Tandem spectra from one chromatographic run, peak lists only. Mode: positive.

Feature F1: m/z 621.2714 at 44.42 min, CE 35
533.363 | 6
561.284 | 100
562.269 | 9
589.280 | 10
593.349 | 27

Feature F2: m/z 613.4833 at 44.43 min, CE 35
335.259 | 13
337.290 | 10
351.209 | 6
475.423 | 6
489.428 | 10
501.436 | 6
503.465 | 25
517.421 | 7
521.420 | 49
539.456 | 29
543.390 | 10
557.455 | 8
577.373 | 12
595.392 | 100

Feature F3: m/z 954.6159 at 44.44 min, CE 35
488.507 | 7
567.118 | 7
595.559 | 25
599.313 | 8
613.426 | 100
614.636 | 31
629.157 | 7
668.365 | 8
739.966 | 12
757.183 | 16
758.633 | 9
919.445 | 6
923.108 | 7
936.846 | 12

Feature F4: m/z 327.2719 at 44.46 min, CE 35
213.099 | 5
227.073 | 6
249.125 | 9
309.234 | 100

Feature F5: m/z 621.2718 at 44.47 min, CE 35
533.334 | 6
561.286 | 100
562.271 | 9
589.313 | 10
593.325 | 26

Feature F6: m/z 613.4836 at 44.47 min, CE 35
241.180 | 6
335.291 | 11
337.223 | 12
475.342 | 9
489.552 | 12
503.351 | 25
515.530 | 9
517.422 | 6
521.382 | 49
529.232 | 8
539.510 | 30
557.650 | 7
577.595 | 7
595.555 | 100

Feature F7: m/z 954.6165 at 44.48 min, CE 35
413.463 | 18
473.578 | 22
476.469 | 35
595.671 | 19
613.266 | 100
614.255 | 98
697.281 | 17
780.516 | 32
849.365 | 23
887.562 | 19
898.123 | 35
919.624 | 51
936.796 | 34
937.560 | 21

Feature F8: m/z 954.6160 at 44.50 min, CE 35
335.289 | 5
595.433 | 15
613.449 | 100
757.238 | 9

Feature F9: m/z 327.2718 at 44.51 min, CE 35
129.120 | 5
213.234 | 7
227.177 | 5
249.268 | 8
309.183 | 100

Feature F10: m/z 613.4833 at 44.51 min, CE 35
335.355 | 11
337.369 | 11
475.229 | 6
489.515 | 7
501.392 | 5
503.408 | 23
515.388 | 6
521.383 | 41
539.441 | 21
543.540 | 9
557.529 | 9
577.445 | 9
595.022 | 11
595.625 | 100

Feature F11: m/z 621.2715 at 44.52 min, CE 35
533.334 | 6
561.251 | 100
562.421 | 11
589.270 | 11
593.307 | 27

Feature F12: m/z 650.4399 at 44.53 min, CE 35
184.171 | 100
632.389 | 8

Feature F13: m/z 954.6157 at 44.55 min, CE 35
335.214 | 5
595.399 | 14
613.457 | 100

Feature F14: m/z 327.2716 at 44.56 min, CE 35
128.991 | 4
213.052 | 7
227.225 | 4
249.272 | 9
309.227 | 100

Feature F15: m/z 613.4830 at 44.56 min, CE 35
335.282 | 9
337.278 | 11
475.393 | 6
489.393 | 13
501.342 | 6
503.496 | 17
517.470 | 5
521.512 | 34
529.422 | 6
539.479 | 25
543.413 | 7
557.619 | 7
577.410 | 5
595.514 | 100

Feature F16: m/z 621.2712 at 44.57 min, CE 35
533.324 | 5
561.261 | 100
562.341 | 11
589.242 | 11
593.279 | 26

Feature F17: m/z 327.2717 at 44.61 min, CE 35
129.117 | 4
213.027 | 8
309.192 | 100

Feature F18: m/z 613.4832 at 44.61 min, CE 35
335.313 | 7
337.328 | 7
475.310 | 5
489.464 | 11
503.424 | 14
515.501 | 6
521.549 | 41
529.363 | 7
539.009 | 7
539.627 | 21
543.376 | 6
557.541 | 7
577.558 | 8
595.379 | 100

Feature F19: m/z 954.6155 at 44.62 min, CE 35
320.140 | 18
356.359 | 15
379.263 | 14
504.076 | 21
613.450 | 100
614.670 | 61
631.368 | 15
709.856 | 24
816.819 | 29
871.667 | 28
895.539 | 16
911.544 | 23
912.648 | 14
937.035 | 73

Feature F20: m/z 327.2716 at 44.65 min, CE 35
213.135 | 6
227.085 | 6
249.254 | 8
309.222 | 100

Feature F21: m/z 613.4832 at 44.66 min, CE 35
317.301 | 6
335.136 | 9
337.375 | 10
489.373 | 9
503.521 | 21
521.392 | 41
529.466 | 11
539.431 | 32
543.435 | 11
557.468 | 10
559.533 | 8
577.514 | 8
594.807 | 11
595.560 | 100

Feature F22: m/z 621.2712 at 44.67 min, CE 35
533.370 | 6
561.273 | 100
562.314 | 11
589.287 | 10
593.290 | 28

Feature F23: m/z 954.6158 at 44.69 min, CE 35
377.206 | 27
595.395 | 16
613.444 | 78
659.716 | 38
660.513 | 14
715.737 | 12
754.533 | 16
756.424 | 14
757.210 | 16
792.692 | 15
899.160 | 15
918.330 | 16
936.030 | 100
938.112 | 12

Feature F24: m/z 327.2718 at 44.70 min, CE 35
213.155 | 7
226.995 | 7
291.211 | 5
309.201 | 100

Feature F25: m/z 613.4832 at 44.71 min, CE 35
261.317 | 7
335.333 | 16
337.208 | 8
355.339 | 6
503.502 | 15
517.469 | 8
521.428 | 55
529.553 | 9
539.471 | 44
543.449 | 7
557.575 | 11
577.482 | 16
594.914 | 9
595.522 | 100

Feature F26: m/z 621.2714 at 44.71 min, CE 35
533.322 | 6
561.292 | 100
562.350 | 10
589.255 | 10
593.285 | 27

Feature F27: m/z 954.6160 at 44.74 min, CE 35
465.653 | 9
479.216 | 13
511.117 | 8
595.540 | 17
613.551 | 100
659.396 | 16
700.555 | 17
702.244 | 15
791.798 | 14
836.734 | 18
845.467 | 8
854.274 | 10
935.780 | 64
936.445 | 41

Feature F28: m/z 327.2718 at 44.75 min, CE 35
129.140 | 5
213.130 | 7
215.096 | 4
227.122 | 5
249.202 | 10
291.336 | 5
309.162 | 100

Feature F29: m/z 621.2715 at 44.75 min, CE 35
533.348 | 5
561.336 | 100
562.353 | 8
589.221 | 11
593.315 | 27

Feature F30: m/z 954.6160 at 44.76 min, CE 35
595.774 | 30
596.623 | 23
613.508 | 100
614.226 | 34
614.843 | 71
686.771 | 35
693.663 | 31
747.541 | 35
754.606 | 22
757.663 | 52
887.821 | 24
918.461 | 28
936.395 | 56
937.072 | 48

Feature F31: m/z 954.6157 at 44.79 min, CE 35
595.600 | 19
602.615 | 14
613.550 | 100
651.853 | 14
659.495 | 44
660.395 | 27
697.350 | 19
721.924 | 14
742.316 | 13
890.518 | 13
893.081 | 11
917.834 | 10
935.794 | 82
936.599 | 58

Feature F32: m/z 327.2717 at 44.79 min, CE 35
213.131 | 7
215.062 | 9
227.017 | 5
233.174 | 8
249.245 | 6
309.189 | 100

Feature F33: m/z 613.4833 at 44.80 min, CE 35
333.361 | 5
335.306 | 7
337.267 | 11
489.452 | 10
503.459 | 19
515.561 | 6
517.534 | 7
521.503 | 35
525.444 | 5
529.499 | 9
539.479 | 23
557.521 | 6
577.581 | 8
595.491 | 100

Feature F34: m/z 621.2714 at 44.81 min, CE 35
533.337 | 6
561.291 | 100
562.376 | 11
589.216 | 12
593.327 | 29
594.320 | 5

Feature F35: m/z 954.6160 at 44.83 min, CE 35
335.130 | 30
463.162 | 18
527.588 | 19
613.371 | 100
659.503 | 30
735.808 | 24
757.441 | 29
818.505 | 20
821.363 | 20
847.352 | 29
853.541 | 18
917.396 | 19
935.624 | 72
936.820 | 20

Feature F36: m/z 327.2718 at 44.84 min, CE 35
153.048 | 4
213.101 | 6
215.105 | 13
227.106 | 5
228.127 | 5
229.180 | 7
233.041 | 14
249.311 | 7
251.056 | 4
291.254 | 5
309.174 | 100

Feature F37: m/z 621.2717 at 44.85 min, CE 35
533.318 | 6
561.302 | 100
562.363 | 11
589.293 | 8
593.340 | 27
594.392 | 4

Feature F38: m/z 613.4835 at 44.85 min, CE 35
337.349 | 10
341.365 | 5
355.304 | 7
475.285 | 6
489.301 | 7
503.408 | 20
521.403 | 39
539.378 | 25
543.438 | 6
557.533 | 7
559.451 | 5
577.602 | 8
585.504 | 6
595.449 | 100

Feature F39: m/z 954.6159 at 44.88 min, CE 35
337.251 | 15
471.448 | 12
485.141 | 12
497.733 | 13
544.128 | 13
595.491 | 38
613.451 | 99
659.374 | 43
731.345 | 8
817.680 | 8
873.041 | 18
907.917 | 17
925.142 | 7
935.921 | 100

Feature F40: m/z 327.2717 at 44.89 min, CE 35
213.105 | 6
215.068 | 16
227.093 | 6
228.172 | 5
229.206 | 7
233.156 | 18
249.185 | 7
251.272 | 4
291.233 | 6
309.181 | 100

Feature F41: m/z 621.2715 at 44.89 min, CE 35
533.295 | 6
561.331 | 100
562.286 | 8
589.298 | 11
593.335 | 27

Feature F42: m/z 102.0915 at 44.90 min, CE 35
60.117 | 100
74.108 | 14
81.550 | 75
90.397 | 28

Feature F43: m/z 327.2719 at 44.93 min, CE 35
213.052 | 7
215.140 | 11
227.095 | 5
228.134 | 4
229.177 | 4
233.045 | 9
309.186 | 100

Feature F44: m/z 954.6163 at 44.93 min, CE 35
521.487 | 14
589.437 | 13
595.620 | 13
613.464 | 100
660.675 | 17
709.461 | 13
791.495 | 23
866.768 | 16
893.354 | 19
935.242 | 11
935.858 | 93
936.502 | 33
937.245 | 41
937.891 | 12

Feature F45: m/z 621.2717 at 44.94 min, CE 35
533.358 | 5
561.342 | 100
562.309 | 13
589.316 | 8
593.367 | 26

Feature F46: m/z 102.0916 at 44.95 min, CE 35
60.088 | 100
74.185 | 11
81.634 | 94
89.865 | 6
90.494 | 22

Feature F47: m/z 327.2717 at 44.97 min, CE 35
213.160 | 7
215.077 | 9
227.057 | 7
233.063 | 7
249.151 | 9
291.281 | 5
309.214 | 100

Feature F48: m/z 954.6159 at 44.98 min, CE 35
333.376 | 15
471.468 | 11
549.040 | 14
595.602 | 18
613.539 | 100
652.942 | 18
659.373 | 91
660.428 | 13
675.241 | 14
697.524 | 39
791.595 | 19
935.641 | 55
936.476 | 16
937.609 | 30

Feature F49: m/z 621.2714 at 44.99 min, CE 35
533.321 | 5
561.329 | 100
562.308 | 10
589.261 | 11
593.345 | 28

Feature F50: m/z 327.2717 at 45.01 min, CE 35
213.006 | 5
215.167 | 5
227.138 | 5
233.057 | 5
249.177 | 11
281.188 | 4
296.238 | 7
309.150 | 100
310.207 | 16

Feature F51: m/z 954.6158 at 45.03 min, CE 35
531.276 | 9
595.280 | 8
613.038 | 18
613.729 | 35
659.465 | 17
660.334 | 19
670.126 | 9
698.828 | 8
827.287 | 9
868.603 | 10
873.160 | 9
909.380 | 9
935.981 | 100
936.893 | 8

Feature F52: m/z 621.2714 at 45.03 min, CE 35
533.346 | 6
561.298 | 100
562.342 | 9
589.220 | 11
593.357 | 27

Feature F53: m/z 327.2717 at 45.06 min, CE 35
129.044 | 4
249.221 | 9
291.211 | 4
296.339 | 5
309.151 | 100
310.239 | 17

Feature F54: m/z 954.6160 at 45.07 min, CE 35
434.989 | 27
539.132 | 30
588.287 | 20
613.499 | 92
615.578 | 27
635.737 | 39
659.471 | 55
660.690 | 42
769.605 | 24
798.794 | 20
904.716 | 44
918.508 | 21
935.906 | 100
936.663 | 54

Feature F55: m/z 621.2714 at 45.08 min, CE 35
533.295 | 6
561.307 | 100
562.337 | 10
589.246 | 10
593.320 | 28

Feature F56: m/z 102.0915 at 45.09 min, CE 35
59.090 | 8
60.929 | 100
69.084 | 18
84.064 | 8

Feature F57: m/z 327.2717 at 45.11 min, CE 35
129.075 | 4
213.081 | 7
227.082 | 6
249.242 | 10
291.267 | 4
296.176 | 11
309.123 | 100
310.222 | 19

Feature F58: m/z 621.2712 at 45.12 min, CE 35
533.333 | 5
561.309 | 100
562.264 | 10
589.277 | 12
593.330 | 30
594.329 | 4
603.222 | 8

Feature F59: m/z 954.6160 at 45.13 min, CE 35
347.086 | 15
433.126 | 22
609.607 | 20
613.516 | 100
630.088 | 13
659.535 | 73
697.537 | 16
739.517 | 21
811.260 | 15
880.295 | 12
886.807 | 12
922.312 | 18
935.788 | 74
936.689 | 61

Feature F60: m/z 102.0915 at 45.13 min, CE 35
74.108 | 100
85.087 | 26
88.872 | 6

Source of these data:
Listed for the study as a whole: Physcomitrium patens, blank sample
MS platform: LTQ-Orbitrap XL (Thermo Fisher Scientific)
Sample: organism: Physcomitrium patens; tissue: gametophore; strain: Gransden
Study: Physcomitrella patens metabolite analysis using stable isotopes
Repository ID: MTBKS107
